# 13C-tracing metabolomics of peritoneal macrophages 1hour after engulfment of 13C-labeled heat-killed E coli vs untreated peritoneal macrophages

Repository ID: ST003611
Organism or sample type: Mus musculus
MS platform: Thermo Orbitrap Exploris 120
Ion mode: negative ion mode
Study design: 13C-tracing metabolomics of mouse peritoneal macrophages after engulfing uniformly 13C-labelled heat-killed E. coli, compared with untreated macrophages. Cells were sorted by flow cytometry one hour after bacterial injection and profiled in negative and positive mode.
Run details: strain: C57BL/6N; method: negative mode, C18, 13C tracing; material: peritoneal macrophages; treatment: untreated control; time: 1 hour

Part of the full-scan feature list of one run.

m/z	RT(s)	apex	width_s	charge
630.960	40	5.4e5	3	-
485.003	40	4.0e5	3	-
452.938	40	3.7e5	3	-
428.977	40	2.8e5	3	-
624.932	40	2.8e5	3	-
221.002	40	2.8e5	3	-
616.945	40	2.7e5	3	-
720.894	40	2.7e5	3	-
810.883	40	2.0e5	2	-
558.961	40	2.0e5	3	-
548.929	40	1.9e5	2	-
594.903	40	1.9e5	2	-
546.963	40	1.8e5	2	-
145.014	40	1.8e5	4	-
577.921	40	1.7e5	2	-
567.006	40	1.6e5	2	-
778.935	40	1.5e5	2	-
596.937	40	1.3e5	3	-
128.981	40	1.3e5	5	-
884.899	40	1.1e5	1	-
598.955	40	8.9e5	3	1
442.993	40	7.4e5	3	1
590.968	40	6.5e5	3	-
403.000	40	6.1e5	3	-
646.877	40	4.4e5	4	1
572.918	40	4.3e5	4	-
157.012	40	3.4e5	4	-
654.921	40	3.2e5	3	-
696.932	40	3.2e5	3	-
542.929	40	2.8e5	4	-
672.971	40	2.5e5	2	-
400.982	40	2.2e5	3	-
606.942	40	2.0e5	2	-
388.984	40	2.0e5	3	-
842.889	40	1.9e5	2	-
565.940	40	1.8e5	2	-
238.994	40	1.8e5	4	-
730.896	40	1.7e5	3	-
569.934	40	1.6e5	2	-
560.909	40	1.5e5	2	-
510.980	40	1.4e5	3	-
470.988	40	1.4e5	3	-
640.906	40	1.4e5	3	-
397.975	40	1.3e5	2	-
739.000	40	1.2e5	2	-
646.934	40	1.2e5	2	-
152.978	40	1.2e5	5	-
818.927	40	1.1e5	1	-
545.973	40	1.0e5	2	-
508.965	41	9.3e5	3	1
474.941	41	8.5e5	6	-
548.957	41	8.1e5	4	1
532.926	41	6.4e5	4	-
614.929	41	5.2e5	3	-
524.996	41	4.2e5	2	-
494.949	41	3.8e5	3	-
576.952	41	3.7e5	3	-
94.981	41	3.5e5	4	-
528.932	41	3.4e5	2	-
534.941	41	3.3e5	4	-
346.974	41	3.3e5	4	-
638.890	41	3.2e5	4	-
686.870	41	3.0e5	4	-
558.903	41	2.4e5	5	-
306.981	41	2.3e5	3	-
630.903	41	2.1e5	3	-
710.831	41	2.1e5	4	-
568.896	41	2.1e5	2	-
515.914	41	2.1e5	2	-
536.920	41	2.1e5	2	-
600.913	41	2.1e5	3	-
744.854	41	2.1e5	3	-
582.922	41	2.0e5	2	-
332.003	41	2.0e5	4	-
564.931	41	2.0e5	3	-
670.896	41	1.9e5	2	-
519.907	41	1.7e5	2	-
642.912	41	1.7e5	2	-
566.890	41	1.7e5	5	-
218.950	41	1.6e5	6	-
712.963	41	1.5e5	2	-
458.967	41	1.5e5	2	-
866.850	41	1.5e5	2	-
609.898	41	1.4e5	2	-
654.864	41	1.4e5	3	-
153.015	41	1.3e5	2	-
808.807	41	1.3e5	4	-
712.906	41	1.2e5	2	-
816.795	41	1.2e5	3	-
593.895	41	1.0e5	2	-
263.959	41	9.9e4	4	-
488.920	41	9.0e4	5	-
698.948	41	8.8e4	2	-
466.954	41	8.9e5	4	1
278.987	41	6.2e5	4	-
540.913	41	5.6e5	6	-
182.013	41	4.6e5	6	-
752.841	41	2.0e5	4	-
342.940	41	1.8e5	4	-
424.943	41	1.7e5	4	-
590.909	41	1.7e5	2	-
442.935	41	1.6e5	4	-
588.892	41	1.6e5	2	-
730.839	41	1.3e5	3	-
706.877	41	1.3e5	2	-
161.936	41	8.9e4	2	-
71.011	41	5.8e5	6	-
420.933	41	4.2e5	6	-
460.926	41	3.4e5	6	-
702.844	41	2.5e5	3	-
678.882	41	2.1e5	3	-
527.895	41	1.9e5	3	-
230.948	41	1.7e5	4	-
482.928	41	1.7e5	4	-
784.847	41	1.6e5	3	-
826.857	41	1.6e5	2	-
768.815	41	1.5e5	5	-
632.861	41	1.3e5	4	-
495.918	41	1.1e5	2	-
552.894	41	1.1e5	2	-
664.867	41	9.4e4	2	-
247.985	41	4.1e5	6	-
412.946	41	3.9e5	4	-
142.975	41	3.0e5	5	-
436.907	41	2.7e5	4	-
548.900	41	2.6e5	5	-
518.910	41	2.5e5	5	-
726.805	41	2.1e5	3	-
115.001	41	2.0e5	4	-
526.897	41	1.9e5	6	-
734.792	41	1.7e5	4	-
128.996	41	1.5e5	4	-
566.832	41	1.3e5	4	-
718.818	41	1.2e5	3	-
298.932	41	1.2e5	4	-
448.904	41	1.0e5	2	-
361.993	41	9.6e4	3	-
346.956	41	9.3e4	3	-
384.951	42	9.5e5	5	-
450.923	42	6.4e5	5	-
564.874	42	4.5e5	5	-
556.887	42	4.3e5	4	-
164.978	42	4.3e5	6	-
141.014	42	3.5e5	1	-
604.867	42	3.1e5	6	-
596.880	42	3.0e5	5	-
662.851	42	2.8e5	4	-
132.923	42	2.7e5	2	-
776.802	42	1.6e5	3	-
264.953	42	1.3e5	4	-
539.875	42	1.3e5	2	-
345.962	42	1.3e5	4	-
742.779	42	1.1e5	4	-
784.789	42	1.1e5	4	-
612.853	42	1.1e5	3	-
258.942	42	1.1e5	3	-
882.766	42	1.0e5	1	-
264.971	42	1.0e5	4	-
113.993	42	9.0e4	3	-
490.915	42	5.7e5	5	-
142.996	42	5.6e5	5	-
498.902	42	5.0e5	4	-
196.983	42	3.4e5	5	-
522.864	42	3.3e5	5	-
670.839	42	2.6e5	6	-
141.023	42	1.8e5	5	-
694.800	42	1.6e5	4	-
400.925	42	1.6e5	4	-
360.932	42	1.5e5	4	-
369.923	42	9.6e4	3	-
74.962	42	9.4e4	5	-
534.884	42	8.9e4	3	-
458.910	42	7.0e5	4	-
514.876	42	4.4e5	4	-
248.940	42	4.2e5	5	-
580.848	42	3.7e5	4	-
588.835	42	3.7e5	4	-
604.810	42	3.6e5	4	-
114.980	42	3.3e5	5	-
620.841	42	2.8e5	4	-
686.813	42	2.6e5	4	-
354.904	42	2.4e5	4	-
628.828	42	2.4e5	4	-
144.975	42	2.3e5	4	-
546.825	42	2.2e5	4	-
644.802	42	2.1e5	4	-
750.766	42	2.0e5	4	-
572.861	42	1.8e5	4	-
260.937	42	1.6e5	3	-
542.871	42	1.6e5	4	-
636.815	42	1.4e5	3	-
766.740	42	1.4e5	4	-
774.727	42	1.3e5	3	-
158.939	42	1.2e5	2	-
808.751	42	1.1e5	3	-
758.753	42	1.1e5	4	-
726.747	42	1.1e5	4	-
192.950	42	1.1e5	3	-
173.104	42	1.1e5	4	-
340.945	42	1.1e5	3	-
856.673	42	9.8e4	3	-
872.704	42	9.3e4	2	-
284.898	42	9.2e4	3	-
402.884	42	8.8e4	2	-
898.740	42	8.4e4	4	-
408.912	43	7.2e5	4	-
416.899	43	6.6e5	4	-
334.896	43	5.0e5	4	-
482.871	43	4.5e5	4	-
330.943	43	3.7e5	5	-
378.922	43	3.3e5	6	-
612.797	43	3.3e5	4	-
288.932	43	3.1e5	5	-
628.771	43	3.1e5	3	-
256.927	43	2.9e5	4	-
206.929	43	2.6e5	4	-
506.832	43	2.5e5	4	-
596.822	43	2.1e5	4	-
424.886	43	1.9e5	4	-
318.922	43	1.9e5	4	-
522.806	43	1.8e5	3	-
384.893	43	1.8e5	4	-
652.789	43	1.8e5	4	-
562.799	43	1.6e5	3	-
514.819	43	1.5e5	4	-
460.868	43	1.5e5	4	-
792.777	43	1.4e5	4	-
644.745	43	1.3e5	3	-
832.769	43	1.2e5	2	-
153.015	43	1.2e5	2	-
550.858	43	1.1e5	4	-
500.861	43	1.1e5	3	-
233.969	43	1.1e5	3	-
856.730	43	1.1e5	3	-
750.709	43	1.1e5	3	-
800.764	43	1.0e5	3	-
168.973	43	9.4e4	4	-
138.942	43	9.0e4	3	-
100.986	43	8.8e5	6	-
268.924	43	4.8e5	4	-
350.870	43	3.1e5	3	-
122.968	43	2.5e5	4	-
440.860	43	2.4e5	4	-
408.855	43	2.4e5	3	-
278.929	43	1.6e5	4	-
456.835	43	1.5e5	4	-
158.970	43	1.4e5	5	-
236.919	43	1.4e5	4	-
312.893	43	1.4e5	3	-
260.880	43	1.4e5	3	-
312.914	43	1.3e5	3	-
432.816	43	9.5e4	2	-
367.882	43	8.8e4	2	-
127.039	43	8.5e4	3	-
182.989	43	9.5e5	5	-
392.881	43	5.6e5	3	-
432.873	43	5.2e5	4	-
188.939	43	4.9e5	4	-
294.904	43	3.0e5	4	-
272.901	43	1.8e5	4	-
140.978	43	1.6e5	4	-
222.937	43	1.4e5	4	-
362.891	43	1.3e5	4	-
222.943	43	1.3e5	4	-
176.976	43	1.2e5	4	-
366.901	43	1.0e5	2	-
660.776	43	9.8e4	3	-
244.963	43	8.0e5	6	-
326.909	43	7.6e5	4	-
190.955	43	7.4e5	6	-
244.906	43	6.0e5	4	-
338.930	43	4.4e5	6	-
296.919	43	2.2e5	4	-
394.896	43	2.1e5	4	-
206.950	43	1.9e5	4	-
444.894	43	1.8e5	4	-
138.999	43	1.5e5	6	-
620.783	43	1.5e5	4	-
824.725	43	1.3e5	3	-
702.786	43	1.3e5	4	-
160.949	43	1.2e5	3	-
366.844	43	9.4e4	3	-
176.984	43	8.8e4	3	-
368.919	44	9.3e5	5	-
376.907	44	8.8e5	4	1
474.884	44	5.2e5	4	-
400.868	44	4.3e5	3	-
538.838	44	2.8e5	4	-
370.935	44	2.7e5	6	-
342.883	44	2.5e5	3	-
710.774	44	2.2e5	4	-
718.761	44	2.2e5	3	-
476.899	44	2.0e5	5	-
734.735	44	1.9e5	3	-
554.811	44	1.7e5	4	-
816.738	44	1.6e5	3	-
530.850	44	1.5e5	4	-
378.865	44	1.1e5	2	-
353.949	44	1.0e5	5	-
317.977	44	9.5e4	4	-
206.975	44	8.5e4	2	-
498.845	44	3.6e5	4	-
416.842	44	2.9e5	4	-
466.897	44	2.0e5	4	-
490.858	44	1.9e5	4	-
840.699	44	1.9e5	3	-
506.889	44	1.8e5	5	-
448.847	44	1.7e5	3	-
484.887	44	1.4e5	3	-
668.763	44	1.3e5	3	-
240.947	44	1.2e5	3	-
538.780	44	8.8e4	2	-
178.934	44	4.1e5	4	-
310.878	44	3.0e5	4	-
180.952	44	2.3e5	4	-
302.890	44	2.3e5	3	-
204.913	44	5.6e5	4	-
194.906	44	4.7e5	3	-
198.963	44	2.2e5	4	-
184.968	44	1.3e5	4	-
72.970	45	8.8e4	5	-
290.945	45	1.0e5	5	-
195.906	46	2.3e5	6	1
173.046	46	1.7e5	8	-
134.895	46	3.9e5	17	-
136.892	46	1.3e5	15	-
99.006	47	7.0e5	1	-
78.919	47	8.5e5	1	-
117.929	47	2.4e5	7	-
192.911	47	8.7e4	5	-
89.024	48	2.0e5	3	1
130.087	48	1.3e5	4	-
127.001	48	3.7e5	2	-
100.986	48	2.3e5	7	-
201.026	48	7.2e5	2	-
126.965	48	6.6e5	2	-
174.992	48	3.9e5	2	-
193.963	48	1.7e5	5	-
83.025	49	3.2e5	4	-
96.970	50	9.2e5	2	-
201.026	50	8.2e5	5	1
187.010	50	2.5e5	11	1
103.040	50	2.5e5	2	-
159.015	50	2.1e5	4	1
234.976	50	7.5e5	6	-
174.992	50	6.9e5	2	-
117.929	50	2.9e5	2	-
103.040	51	2.4e5	6	-
117.929	52	3.1e5	2	-
132.982	52	2.8e5	12	-
174.992	52	8.5e5	2	-
157.123	52	1.9e5	1	-
90.971	53	1.3e5	6	-
157.123	53	1.9e5	2	-
160.977	53	1.7e5	5	-
194.906	54	5.8e5	5	-
174.992	54	8.6e5	5	-
202.987	54	6.1e5	13	-
117.929	54	2.7e5	3	-
83.025	55	3.6e5	6	-
114.934	55	1.3e5	16	-
141.017	56	9.6e5	2	-
99.006	56	2.7e5	5	-
193.963	56	1.8e5	7	-
83.025	57	3.9e5	2	-
117.929	58	2.8e5	3	-
173.046	58	1.6e5	22	-
103.040	58	2.3e5	3	-
120.032	58	2.0e5	8	-
174.992	58	7.2e5	3	-
83.025	58	3.6e5	1	-
165.019	59	1.3e5	2	1
245.103	59	1.1e5	3	1
96.970	59	6.6e5	3	-
129.056	59	2.8e5	2	1
121.030	59	9.5e4	21	-
117.929	60	2.8e5	2	-
83.025	60	4.4e5	2	-
120.032	60	1.9e5	2	-
117.929	62	3.0e5	2	-
193.963	62	2.1e5	4	-
85.029	62	2.3e5	2	-
90.971	62	2.1e5	3	-
90.934	62	9.2e4	3	-
256.996	62	8.8e4	4	-
201.026	63	7.9e5	3	1
126.965	63	7.3e5	1	-
132.982	63	5.2e5	2	-
192.965	63	5.1e5	3	1
220.960	63	4.0e5	4	1
160.977	63	3.9e5	2	-
188.972	63	1.9e5	2	-
392.965	63	1.5e5	2	-
248.961	63	1.1e5	2	-
266.933	63	1.0e5	2	-
132.923	63	1.0e5	43	-
132.944	63	1.0e5	3	-
374.992	63	9.7e4	1	-
224.923	63	9.4e4	2	-
308.944	63	8.9e4	2	-
